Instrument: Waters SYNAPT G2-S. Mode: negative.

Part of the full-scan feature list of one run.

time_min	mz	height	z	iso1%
11.79	822.705	3.7e2	-	-
11.79	142.930	3.1e2	-	-
11.79	766.762	1.9e2	-	-
11.84	692.541	4.9e2	-	-
11.84	662.824	4.4e2	-	-
11.84	333.924	3.0e2	-	-
11.84	578.778	2.8e2	-	-
11.84	271.063	2.0e2	-	-
11.84	810.681	2.0e2	-	-
11.84	142.996	1.6e2	-	-
11.92	740.838	4.8e2	-	-
11.92	806.734	4.7e2	-	-
11.92	364.871	4.2e2	-	-
11.92	570.827	3.7e2	-	-
11.92	820.707	3.7e2	-	-
11.92	814.764	3.3e2	-	-
11.92	491.357	3.0e2	-	-
11.92	428.960	2.5e2	-	-
11.92	337.029	2.0e2	-	-
11.92	377.271	1.7e2	-	-
11.92	576.768	1.6e2	-	-
11.98	334.919	3.3e2	-	-
11.98	322.213	2.7e2	-	-
11.98	213.039	2.1e2	-	-
11.98	401.923	2.1e2	-	-
11.98	225.054	1.8e2	-	-
12.04	667.514	9.1e2	1	28
12.04	758.830	2.5e2	-	-
12.04	847.724	1.7e2	-	-
12.12	351.220	1.4e3	-	-
12.12	481.424	1.3e3	-	-
12.12	736.748	6.3e2	-	-
12.12	516.807	5.6e2	-	-
12.12	668.767	4.5e2	-	-
12.12	448.826	3.1e2	-	-
12.12	506.789	1.8e2	-	-
12.12	794.793	1.5e2	-	-
12.18	353.214	9.0e2	-	-
12.18	558.798	5.6e2	-	-
12.18	239.065	3.3e2	-	-
